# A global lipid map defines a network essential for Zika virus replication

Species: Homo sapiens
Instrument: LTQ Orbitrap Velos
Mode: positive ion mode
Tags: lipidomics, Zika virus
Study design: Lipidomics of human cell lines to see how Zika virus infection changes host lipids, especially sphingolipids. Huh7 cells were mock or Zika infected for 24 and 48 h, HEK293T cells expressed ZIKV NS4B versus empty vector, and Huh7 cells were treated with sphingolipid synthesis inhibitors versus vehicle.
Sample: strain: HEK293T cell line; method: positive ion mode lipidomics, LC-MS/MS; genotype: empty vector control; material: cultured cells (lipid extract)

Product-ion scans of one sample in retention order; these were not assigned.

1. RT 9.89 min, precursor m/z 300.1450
Intense (> 50 %):
282.3226,283.2579
Moderate (10–50 %):
212.2590,258.1655,273.2698
Faint (≤ 10 %):
129.9302,240.9840,259.1138,270.2710,272.2940

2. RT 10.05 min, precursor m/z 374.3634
Intense (> 50 %):
326.4051,356.3758
Moderate (10–50 %):
122.0872,255.2520,355.4078,357.2908
Faint (≤ 10 %):
256.8449,313.3440,314.3447,338.3910

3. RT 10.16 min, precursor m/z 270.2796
Intense (> 50 %):
252.2388
Moderate (10–50 %):
122.0400,235.1170,253.1398
Faint (≤ 10 %):
157.1654,182.1465,210.1780,226.2405,228.0930,229.7524

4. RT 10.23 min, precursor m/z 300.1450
Intense (> 50 %):
283.3353
Moderate (10–50 %):
203.1914,226.1779,240.2681,241.1580,255.0703,256.0004,272.1990
Faint (≤ 10 %):
158.1086,230.2087

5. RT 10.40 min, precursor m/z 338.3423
Intense (> 50 %):
303.3421,321.3487
Faint (≤ 10 %):
102.1294,142.1896,163.1017,225.1539,240.2806,282.2502,296.8937,302.1761

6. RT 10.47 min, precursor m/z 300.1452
Intense (> 50 %):
282.3069
Moderate (10–50 %):
283.3181
Faint (≤ 10 %):
74.0971,194.1131,219.2161,243.0521,256.2084,258.1495,265.1170,272.1435

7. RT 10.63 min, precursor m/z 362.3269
Intense (> 50 %):
345.2246
Moderate (10–50 %):
259.1905,260.1920
Faint (≤ 10 %):
151.1329,185.1049,256.1586,280.2964,288.2066,335.6525,346.2430

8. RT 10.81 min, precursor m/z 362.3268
Intense (> 50 %):
129.0190,280.1714
Moderate (10–50 %):
185.0816,251.0212,269.8868,282.1832,326.8384,340.1059

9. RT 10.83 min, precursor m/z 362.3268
Intense (> 50 %):
260.1409
Moderate (10–50 %):
259.2842,345.3561
Faint (≤ 10 %):
151.0964,186.1208,287.9303,302.2956,320.3948,326.1816,344.2724

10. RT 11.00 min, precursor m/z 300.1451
Intense (> 50 %):
282.3354,283.2760
Moderate (10–50 %):
106.1206,222.1230,240.2269,241.0703,264.2053,268.1617,274.2127
Faint (≤ 10 %):
208.2677

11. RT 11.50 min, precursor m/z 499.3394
Intense (> 50 %):
439.2615,441.3660,481.4244,482.3424
Moderate (10–50 %):
359.2935,380.8134,437.2528,453.3774,456.9931,480.4516

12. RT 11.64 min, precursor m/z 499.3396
Intense (> 50 %):
415.1359,441.2515,481.4282,482.6737
Moderate (10–50 %):
332.2229,359.3557,381.2803,383.2217,412.3820,439.3895

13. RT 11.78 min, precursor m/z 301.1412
Intense (> 50 %):
301.1434
Faint (≤ 10 %):
245.0797

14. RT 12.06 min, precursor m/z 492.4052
Intense (> 50 %):
455.2315,456.2450,457.2071
Moderate (10–50 %):
433.2806,474.5452
Faint (≤ 10 %):
184.0515,434.0999,447.3145,454.5306,475.4304

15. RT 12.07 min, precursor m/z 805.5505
Intense (> 50 %):
413.2672,414.2711,415.2743
Moderate (10–50 %):
184.0739
Faint (≤ 10 %):
301.1411,302.1462,357.1494,365.7612,600.3165,658.0270

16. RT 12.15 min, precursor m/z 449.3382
Intense (> 50 %):
431.3982
Moderate (10–50 %):
259.2517,265.1844,347.1824,362.1937,421.4368
Faint (≤ 10 %):
291.1206,309.2702,392.0569,396.2719

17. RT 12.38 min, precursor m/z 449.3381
Intense (> 50 %):
431.3144
Moderate (10–50 %):
141.1034,143.0703,223.2322,290.2524,309.2575,328.1611,391.3777,432.7168,438.3575

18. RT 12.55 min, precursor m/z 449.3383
Intense (> 50 %):
389.2711,431.4260
Moderate (10–50 %):
291.2799,329.2901,363.1530,370.2969,391.2460,408.1749,421.3407,432.5223

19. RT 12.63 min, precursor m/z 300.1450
Intense (> 50 %):
300.1457
Faint (≤ 10 %):
106.0652,282.1351

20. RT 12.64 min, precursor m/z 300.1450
Intense (> 50 %):
282.2236,283.2530
Moderate (10–50 %):
240.2684
Faint (≤ 10 %):
106.1229,184.0480,214.0983,230.1083,264.0711,269.1881,270.2736

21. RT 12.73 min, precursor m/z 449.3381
Intense (> 50 %):
431.3802
Moderate (10–50 %):
268.2583,290.1690,291.0598,324.2623,351.3866,362.3550,391.3418,413.1776,432.1504

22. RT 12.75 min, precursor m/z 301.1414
Intense (> 50 %):
301.1433
Faint (≤ 10 %):
245.0792

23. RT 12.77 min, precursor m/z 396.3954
Intense (> 50 %):
378.3417,379.3134
Moderate (10–50 %):
192.9045,237.1572,285.2567,310.3717,331.3545,337.4074,339.2607,350.3824

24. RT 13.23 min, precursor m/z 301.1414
Intense (> 50 %):
300.1457,301.1431
Moderate (10–50 %):
300.2690
Faint (≤ 10 %):
300.2061,300.2185,300.3279,301.0714,301.2027,301.2308,301.2681

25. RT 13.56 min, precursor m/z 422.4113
Intense (> 50 %):
340.3598,422.4095
Moderate (10–50 %):
115.8632,151.0977,221.8871,317.2953,318.3779,365.2093,381.3394,404.6983

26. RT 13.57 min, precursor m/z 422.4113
Intense (> 50 %):
404.4348,405.1833
Moderate (10–50 %):
264.2787,306.8811,338.3915,362.9747,365.2563,384.3212,387.1537,391.2921

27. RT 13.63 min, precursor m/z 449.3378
Intense (> 50 %):
431.4191
Moderate (10–50 %):
141.0735,230.2146,290.1834,291.2523,361.3110,371.2298,432.3674,433.2209,444.1660

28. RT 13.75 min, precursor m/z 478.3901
Intense (> 50 %):
391.2539
Moderate (10–50 %):
418.2773,460.4440,461.4222
Faint (≤ 10 %):
347.3542,349.2597,363.0036,420.4068,421.2021,441.9131

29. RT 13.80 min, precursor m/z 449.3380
Intense (> 50 %):
431.4444
Moderate (10–50 %):
141.1777,291.3006,309.2796,362.3427,389.1484,392.1404,413.3917,432.3684,438.3634

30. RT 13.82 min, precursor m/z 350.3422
Intense (> 50 %):
171.0912,218.1858
Faint (≤ 10 %):
86.0671,115.0748,133.0687,143.0429,144.0474,189.0663,320.2902,332.2862

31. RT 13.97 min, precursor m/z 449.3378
Intense (> 50 %):
324.3770,431.4309
Moderate (10–50 %):
141.1848,142.1635,290.2425,309.2598,362.2841,388.9997,391.2846,392.2337

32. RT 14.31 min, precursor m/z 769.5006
Intense (> 50 %):
431.2301,459.2553
Moderate (10–50 %):
751.5283
Faint (≤ 10 %):
311.2482,333.2178,339.2911,361.2901,433.2451,457.2005,459.8982

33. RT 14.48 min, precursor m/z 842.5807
Intense (> 50 %):
184.0738,463.2206,481.2334,485.2056,486.2094
Moderate (10–50 %):
176.9934,464.2235,487.2186,503.2170,505.2327

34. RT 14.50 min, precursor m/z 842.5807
Intense (> 50 %):
459.2714,463.1995,485.2888,487.2933,505.3816,825.5948,842.5850
Moderate (10–50 %):
486.2513,657.7174,824.8751

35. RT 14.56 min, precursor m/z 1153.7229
Intense (> 50 %):
1153.7278
Moderate (10–50 %):
800.3509,818.5807,825.5599,1053.1364,1079.6642,1095.4576,1119.0341,1126.9366,1136.0332

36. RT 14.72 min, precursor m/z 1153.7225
Intense (> 50 %):
819.6603,1073.7500,1081.5304,1095.6146,1096.5204
Moderate (10–50 %):
773.4369,818.7142,1079.6664,1117.7607,1135.9072

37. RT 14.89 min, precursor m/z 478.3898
Intense (> 50 %):
391.1864,433.3556
Moderate (10–50 %):
460.5641,461.3919
Faint (≤ 10 %):
418.3656,420.4435,432.1306,442.3721,446.4139,451.6656

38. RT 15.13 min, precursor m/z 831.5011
Intense (> 50 %):
282.9660
Moderate (10–50 %):
549.5084,571.4841
Faint (≤ 10 %):
202.9357,264.9466,572.1440,575.2766,589.5004,645.5443,646.6138

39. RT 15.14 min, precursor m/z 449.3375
Intense (> 50 %):
142.1306,290.2087,291.2117,308.2464,309.2438,431.4217
Moderate (10–50 %):
289.2430,307.2151,391.0690,413.3206

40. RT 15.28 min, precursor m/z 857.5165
Intense (> 50 %):
282.9426,597.5486
Moderate (10–50 %):
575.5260
Faint (≤ 10 %):
264.9391,576.4156,615.5474,621.3100,672.6042,770.6240,839.5010

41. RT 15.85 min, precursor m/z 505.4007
Intense (> 50 %):
407.3545,487.2372
Moderate (10–50 %):
124.9605,309.3647,336.3175,373.1684,405.4133,437.5052,463.4523,488.4799

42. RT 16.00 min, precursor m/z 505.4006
Intense (> 50 %):
174.2078,339.2808,374.3444,379.2456,447.4481,486.4223,488.4304,497.0016
Moderate (10–50 %):
199.9092,338.3087

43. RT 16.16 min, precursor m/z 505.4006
Intense (> 50 %):
351.8685,487.4717,488.5664
Moderate (10–50 %):
178.1713,303.3317,338.3338,371.2141,418.2979,445.0154,497.1656

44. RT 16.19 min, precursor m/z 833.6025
Intense (> 50 %):
495.3105
Moderate (10–50 %):
207.9497,647.5872,648.5620,679.4481,745.5160,746.5986,773.6613,774.5306,815.4983

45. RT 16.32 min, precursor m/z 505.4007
Intense (> 50 %):
391.4471,447.3773,487.9721
Moderate (10–50 %):
192.8672,242.2979,262.2323,347.3465,378.3404,384.3607,407.4613

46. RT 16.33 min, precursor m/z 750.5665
Intense (> 50 %):
496.3486
Moderate (10–50 %):
183.9798,478.3636
Faint (≤ 10 %):
364.3236,387.2560,497.0620,524.4689,609.4932,691.5084,732.6279

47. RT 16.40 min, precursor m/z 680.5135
Intense (> 50 %):
184.0740
Moderate (10–50 %):
185.0775,186.0783
Faint (≤ 10 %):
125.0003

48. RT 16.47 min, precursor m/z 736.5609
Intense (> 50 %):
595.5663,678.5815
Moderate (10–50 %):
184.0208,551.5696,581.6205,718.6253,719.5501
Faint (≤ 10 %):
283.2601,450.4173,549.6252

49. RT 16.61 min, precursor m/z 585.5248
Intense (> 50 %):
269.2592
Moderate (10–50 %):
203.1958,225.1846,271.2387,281.2288,287.2518,353.3353
Faint (≤ 10 %):
171.1186,185.1168,299.2665

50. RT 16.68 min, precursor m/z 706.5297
Intense (> 50 %):
184.0741
Moderate (10–50 %):
185.0775,186.0783
Faint (≤ 10 %):
125.0003

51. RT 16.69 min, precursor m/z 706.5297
Intense (> 50 %):
183.9995
Moderate (10–50 %):
184.9994,186.0089

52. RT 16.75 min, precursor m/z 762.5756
Intense (> 50 %):
184.0738
Moderate (10–50 %):
476.3151,577.5156
Faint (≤ 10 %):
108.9872,135.1172,387.7921,450.2986,563.5086,603.5364,621.4991

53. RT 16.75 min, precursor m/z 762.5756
Intense (> 50 %):
577.6229,704.5606
Moderate (10–50 %):
184.0707,476.4462,563.6030,621.5782
Faint (≤ 10 %):
450.3773,576.6459,726.5581,744.7148

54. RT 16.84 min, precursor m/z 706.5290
Intense (> 50 %):
184.0741
Moderate (10–50 %):
185.0776,186.0784
Faint (≤ 10 %):
125.0003

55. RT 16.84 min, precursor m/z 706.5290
Intense (> 50 %):
184.0038
Moderate (10–50 %):
184.9840,185.9749
Faint (≤ 10 %):
565.5930

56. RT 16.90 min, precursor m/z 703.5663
Intense (> 50 %):
184.0338
Moderate (10–50 %):
184.9998,186.0003,685.6037
Faint (≤ 10 %):
673.0424,686.6611

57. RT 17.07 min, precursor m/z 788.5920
Intense (> 50 %):
184.0739
Moderate (10–50 %):
227.2009,476.3163,577.5175,603.5327
Faint (≤ 10 %):
185.0767,307.2637,342.1940,589.5170,674.8158

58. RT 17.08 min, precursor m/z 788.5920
Intense (> 50 %):
603.6145,730.6185
Moderate (10–50 %):
577.5995,589.6023
Faint (≤ 10 %):
184.1248,601.5922,602.6263,647.6743,729.7570,770.6609

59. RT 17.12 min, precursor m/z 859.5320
Intense (> 50 %):
282.9915
Moderate (10–50 %):
577.5538,599.5355
Faint (≤ 10 %):
202.9659,264.9662,578.2634,603.3212,617.5366

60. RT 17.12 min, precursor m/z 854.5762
Intense (> 50 %):
184.0739
Moderate (10–50 %):
286.9920
Faint (≤ 10 %):
124.9997,133.0864,146.9824,247.2052,291.2318,347.8779,671.0987,767.4725

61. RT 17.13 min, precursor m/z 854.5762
Intense (> 50 %):
837.3607
Moderate (10–50 %):
184.0806,286.9283,767.5430,768.4836,795.5449,836.1207
Faint (≤ 10 %):
335.2080,577.6667,655.7095

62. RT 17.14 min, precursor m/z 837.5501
Intense (> 50 %):
577.5693,652.5753
Moderate (10–50 %):
651.5965,752.5895
Faint (≤ 10 %):
313.3102,581.4877,653.5647,778.7073,819.5914,820.6401

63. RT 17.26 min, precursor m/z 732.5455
Intense (> 50 %):
184.0056
Moderate (10–50 %):
185.0158,186.0221
Faint (≤ 10 %):
591.5696,656.5861,674.6209,715.6572

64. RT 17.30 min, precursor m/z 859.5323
Intense (> 50 %):
282.9628
Moderate (10–50 %):
577.5522,599.5363
Faint (≤ 10 %):
207.9542,264.9872,600.2504,603.3743,617.5599,674.5859,772.5610

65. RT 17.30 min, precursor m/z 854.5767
Intense (> 50 %):
184.0739,255.2326,256.2364
Moderate (10–50 %):
133.0864,227.2020,228.2037,257.2393,283.2648,284.2670
Faint (≤ 10 %):
808.7466

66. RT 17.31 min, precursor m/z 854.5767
Intense (> 50 %):
255.2291,256.2174,837.7239
Moderate (10–50 %):
227.1280,283.3284,284.2598,796.0341,836.8073
Faint (≤ 10 %):
257.3029,577.6450

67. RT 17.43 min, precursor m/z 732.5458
Intense (> 50 %):
184.0540
Moderate (10–50 %):
185.0289,186.0372
Faint (≤ 10 %):
482.3555,496.4047,656.6613,714.7112,715.6797

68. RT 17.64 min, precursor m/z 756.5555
Intense (> 50 %):
184.0898
Moderate (10–50 %):
680.5703,698.6393
Faint (≤ 10 %):
494.4164,518.6279,520.4308,536.4803,697.9409

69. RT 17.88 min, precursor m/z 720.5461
Intense (> 50 %):
184.0740
Moderate (10–50 %):
185.0775,186.0783
Faint (≤ 10 %):
125.0003,720.5443

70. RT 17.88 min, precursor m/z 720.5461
Intense (> 50 %):
184.0110
Moderate (10–50 %):
185.0166,185.9924
Faint (≤ 10 %):
535.5658

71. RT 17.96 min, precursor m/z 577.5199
Intense (> 50 %):
313.2715,341.3080,577.5130
Moderate (10–50 %):
135.0720,237.1907,239.1447,265.2343,267.3033
Faint (≤ 10 %):
321.2846,503.5126

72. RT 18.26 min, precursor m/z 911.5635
Intense (> 50 %):
283.0141,651.5948
Moderate (10–50 %):
629.6052
Faint (≤ 10 %):
264.9685,623.4340,627.4536,652.4726,669.5882

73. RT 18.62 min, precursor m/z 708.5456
Intense (> 50 %):
184.0741
Moderate (10–50 %):
185.0776,186.0783
Faint (≤ 10 %):
125.0003

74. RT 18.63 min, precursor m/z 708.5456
Intense (> 50 %):
183.9986
Moderate (10–50 %):
185.0027,186.0177

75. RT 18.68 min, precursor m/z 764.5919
Intense (> 50 %):
623.5812,706.5952
Moderate (10–50 %):
579.6876
Faint (≤ 10 %):
184.0421,339.3845,577.6844,578.6304,624.4613,707.5061,746.6542

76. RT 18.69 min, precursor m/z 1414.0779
Intense (> 50 %):
706.5681,707.5931,708.5939
Moderate (10–50 %):
721.6376
Faint (≤ 10 %):
720.6377,722.6058,889.6155,890.6604,891.6250,1355.0880

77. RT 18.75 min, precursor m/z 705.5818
Intense (> 50 %):
184.0738
Moderate (10–50 %):
185.0775,186.0782
Faint (≤ 10 %):
104.1078,291.1822,329.1021,394.7308,600.3110,628.1356,677.4828

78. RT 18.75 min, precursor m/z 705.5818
Intense (> 50 %):
184.0625
Moderate (10–50 %):
185.0717,186.1203
Faint (≤ 10 %):
687.6348

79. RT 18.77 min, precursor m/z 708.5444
Intense (> 50 %):
184.0739
Moderate (10–50 %):
185.0774,186.0782
Faint (≤ 10 %):
125.0001

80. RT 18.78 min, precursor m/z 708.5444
Intense (> 50 %):
184.0641
Moderate (10–50 %):
185.0631,186.0719

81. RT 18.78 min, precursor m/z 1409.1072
Intense (> 50 %):
703.5874,706.6130,889.5914
Faint (≤ 10 %):
685.6995,704.6686,705.8723,717.6981,720.5935,886.8423,887.7178

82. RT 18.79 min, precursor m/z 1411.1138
Intense (> 50 %):
704.6539,707.5868,890.6611,891.6875
Moderate (10–50 %):
703.6919,705.6748,706.5858,708.6553,889.5511
Faint (≤ 10 %):
721.6698

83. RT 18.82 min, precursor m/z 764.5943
Intense (> 50 %):
184.0403,706.5927
Moderate (10–50 %):
524.3737,579.6689,623.6459
Faint (≤ 10 %):
577.6686,578.5334,705.6057,707.4038,746.6681

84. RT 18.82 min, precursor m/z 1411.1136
Intense (> 50 %):
706.6412,707.6088
Moderate (10–50 %):
720.6237,721.6410
Faint (≤ 10 %):
705.7761,708.5284,889.7523,890.6821,891.6927,892.7616

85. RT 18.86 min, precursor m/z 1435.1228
Intense (> 50 %):
703.5704,732.6046,915.6097
Faint (≤ 10 %):
685.6311,704.2684,717.6191,733.5489,746.6055,835.7152,916.5382

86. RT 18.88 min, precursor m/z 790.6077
Intense (> 50 %):
732.5828
Moderate (10–50 %):
605.6211,649.5486
Faint (≤ 10 %):
183.9984,524.4218,591.5956,603.6739,604.7820,610.5709,733.2715

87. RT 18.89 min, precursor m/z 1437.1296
Intense (> 50 %):
733.5919,916.7080,917.6654
Moderate (10–50 %):
703.6002,704.6052,705.6623,732.6122,734.5889,915.6323
Faint (≤ 10 %):
747.6909

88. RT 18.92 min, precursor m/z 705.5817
Intense (> 50 %):
184.0739
Moderate (10–50 %):
185.0774,186.0783
Faint (≤ 10 %):
125.0001

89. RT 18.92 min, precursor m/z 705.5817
Intense (> 50 %):
184.0824
Moderate (10–50 %):
185.0579,186.0532,687.6270

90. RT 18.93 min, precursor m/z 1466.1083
Intense (> 50 %):
732.6070,733.6210,734.6022
Moderate (10–50 %):
747.6169
Faint (≤ 10 %):
746.6165,748.6034,915.6520,916.6650,917.6608,1407.1937

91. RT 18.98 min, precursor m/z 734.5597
Intense (> 50 %):
184.0601
Moderate (10–50 %):
185.0240,186.0503

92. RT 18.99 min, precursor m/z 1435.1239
Intense (> 50 %):
703.6454,732.5811,915.7002
Moderate (10–50 %):
915.0121
Faint (≤ 10 %):
685.7760,702.7756,717.5471,733.5485,746.6794,916.5214

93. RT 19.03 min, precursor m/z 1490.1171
Intense (> 50 %):
732.6121,758.6133
Moderate (10–50 %):
746.6528,772.6892
Faint (≤ 10 %):
733.3594,759.3047,843.7173,915.6908,941.6890,1431.0922

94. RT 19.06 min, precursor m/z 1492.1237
Intense (> 50 %):
732.5997,733.6266,758.6509,759.6489,760.6391
Moderate (10–50 %):
734.6895,747.6603,773.6387
Faint (≤ 10 %):
774.6921,1433.2246

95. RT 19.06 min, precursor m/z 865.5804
Intense (> 50 %):
680.6441
Moderate (10–50 %):
605.7473,732.7730,733.7071,734.7538
Faint (≤ 10 %):
340.7862,679.4464,764.6548,778.6291,847.8267

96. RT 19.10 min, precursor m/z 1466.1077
Intense (> 50 %):
732.6368,733.6077,734.6234
Moderate (10–50 %):
747.6263
Faint (≤ 10 %):
735.7092,746.6694,748.7302,916.7959,917.6506,1407.0641

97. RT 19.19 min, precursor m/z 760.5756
Intense (> 50 %):
184.0197
Moderate (10–50 %):
185.0329,186.0172

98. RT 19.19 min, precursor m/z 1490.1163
Intense (> 50 %):
732.5759,758.5848
Moderate (10–50 %):
746.5886,772.6338
Faint (≤ 10 %):
731.6022,733.3085,759.3801,915.6752,941.7720,1431.1976

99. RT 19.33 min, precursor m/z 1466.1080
Intense (> 50 %):
732.6188,733.5986,734.5964
Moderate (10–50 %):
747.6334
Faint (≤ 10 %):
746.6149,748.6780,915.8391,916.7457,917.6848,1407.0865

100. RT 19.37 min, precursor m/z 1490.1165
Intense (> 50 %):
732.5757,758.5833
Moderate (10–50 %):
746.5481,772.6136
Faint (≤ 10 %):
733.2490,759.2175,843.6088,915.7786,941.6689,1431.2235

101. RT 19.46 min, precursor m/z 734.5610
Intense (> 50 %):
184.0673
Moderate (10–50 %):
185.0608,186.0441

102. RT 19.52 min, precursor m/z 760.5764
Intense (> 50 %):
184.0620
Moderate (10–50 %):
185.0356,186.0043

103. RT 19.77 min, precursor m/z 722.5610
Intense (> 50 %):
184.0740
Moderate (10–50 %):
185.0775,186.0782
Faint (≤ 10 %):
125.0003,722.5575

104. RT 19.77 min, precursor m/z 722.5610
Intense (> 50 %):
184.0240
Moderate (10–50 %):
184.9965,185.9933
Faint (≤ 10 %):
359.3438,364.2950,598.5826,704.6340,705.6026

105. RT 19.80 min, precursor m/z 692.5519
Intense (> 50 %):
184.0739
Moderate (10–50 %):
185.0775,186.0782
Faint (≤ 10 %):
125.0002,692.5580

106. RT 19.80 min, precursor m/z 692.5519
Intense (> 50 %):
184.0129
Moderate (10–50 %):
185.0238,186.0098,551.5354
Faint (≤ 10 %):
450.3539,451.3530,452.3557,482.3446,549.5488,550.5280

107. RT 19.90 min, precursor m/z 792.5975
Intense (> 50 %):
183.9719,651.5535
Moderate (10–50 %):
607.5959
Faint (≤ 10 %):
605.6188,606.6050,652.2470

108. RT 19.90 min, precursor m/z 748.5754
Intense (> 50 %):
184.0740
Moderate (10–50 %):
185.0775,186.0782
Faint (≤ 10 %):
125.0003,748.5740

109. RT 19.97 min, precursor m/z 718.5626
Intense (> 50 %):
184.0531
Moderate (10–50 %):
185.0447,577.5839
Faint (≤ 10 %):
186.0557,477.3761,478.3893,576.5523,700.7213

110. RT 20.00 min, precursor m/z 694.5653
Intense (> 50 %):
184.0739
Moderate (10–50 %):
185.0774,186.0782
Faint (≤ 10 %):
125.0002

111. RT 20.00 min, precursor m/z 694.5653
Intense (> 50 %):
184.0475
Moderate (10–50 %):
185.0345,186.0558

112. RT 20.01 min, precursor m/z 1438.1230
Intense (> 50 %):
692.6230,746.6236
Moderate (10–50 %):
706.6105,760.6229,929.6580
Faint (≤ 10 %):
691.6727,693.6482,747.6110,875.6462,1379.2029

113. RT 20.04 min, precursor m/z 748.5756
Intense (> 50 %):
184.0740
Moderate (10–50 %):
185.0775,186.0783
Faint (≤ 10 %):
125.0002

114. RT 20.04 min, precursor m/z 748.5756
Intense (> 50 %):
184.0492
Moderate (10–50 %):
185.0330,186.0035,364.2831
Faint (≤ 10 %):
364.9738,385.3007,730.6049

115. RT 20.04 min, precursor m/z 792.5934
Intense (> 50 %):
184.0608,651.6050
Moderate (10–50 %):
607.6539
Faint (≤ 10 %):
605.6718,606.6344,652.6617

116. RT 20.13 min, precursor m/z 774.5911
Intense (> 50 %):
184.0769
Moderate (10–50 %):
185.0488,390.3003
Faint (≤ 10 %):
186.0035,385.3281,650.6382,756.5976

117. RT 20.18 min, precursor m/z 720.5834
Intense (> 50 %):
184.0741
Moderate (10–50 %):
185.0776,186.0784
Faint (≤ 10 %):
104.1072,125.0003

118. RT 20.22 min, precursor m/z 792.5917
Intense (> 50 %):
184.0495
Moderate (10–50 %):
607.6387,651.6119
Faint (≤ 10 %):
264.3269,480.4559,526.4028,552.4325,606.6628,612.6349,630.6642
